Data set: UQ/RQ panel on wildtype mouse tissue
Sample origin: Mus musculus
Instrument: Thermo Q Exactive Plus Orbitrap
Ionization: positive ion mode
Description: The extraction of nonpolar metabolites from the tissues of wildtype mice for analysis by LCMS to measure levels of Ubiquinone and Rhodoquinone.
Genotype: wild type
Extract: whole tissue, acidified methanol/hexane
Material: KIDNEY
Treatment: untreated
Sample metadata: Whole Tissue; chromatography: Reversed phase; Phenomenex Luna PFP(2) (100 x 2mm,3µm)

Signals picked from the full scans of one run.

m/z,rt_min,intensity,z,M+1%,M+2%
909.506,9.71,2.9e5,1,68,32
762.488,9.71,2.8e5,-,-,-
794.999,9.71,2.5e5,1,66,103
863.479,9.71,2.3e5,-,-,-
833.446,9.71,1.7e5,-,-,-
810.479,9.71,1.6e5,1,72,-
815.513,9.71,1.1e5,2,100,-
817.020,9.71,1.1e5,-,-,-
820.572,9.71,9.7e4,-,-,-
869.966,9.71,9.5e4,-,-,-
914.444,9.71,8.1e4,-,-,-
901.448,9.71,8.0e4,-,-,-
820.019,9.71,6.8e4,-,-,-
790.024,9.71,6.8e4,-,-,-
814.499,9.71,2.5e5,-,-,-
796.577,9.71,2.1e5,-,-,-
802.466,9.71,1.5e5,1,67,-
807.989,9.71,1.4e5,-,-,-
804.555,9.71,1.3e5,-,-,-
809.005,9.71,1.2e5,1,82,-
867.985,9.71,1.1e5,-,-,-
832.460,9.71,9.2e4,-,-,-
782.000,9.71,8.2e4,-,-,-
829.965,9.71,7.9e4,-,-,-
897.457,9.71,7.7e4,2,77,-
780.000,9.71,7.7e4,-,-,-
958.419,9.71,7.7e4,-,-,-
843.480,9.71,7.4e4,-,-,-
778.026,9.71,7.0e4,-,-,-
847.980,9.71,6.7e4,-,-,-
923.433,9.71,6.7e4,-,-,-
871.990,9.71,6.6e4,2,155,-
850.991,9.71,6.6e4,-,-,-
791.021,9.71,6.4e4,-,-,-
603.309,9.71,6.3e4,2,57,-
817.595,9.71,6.1e4,-,-,-
705.577,9.71,5.9e4,-,-,-
962.423,9.71,5.9e4,-,-,-
867.456,9.71,2.1e5,1,73,84
974.395,9.71,2.0e5,1,75,47
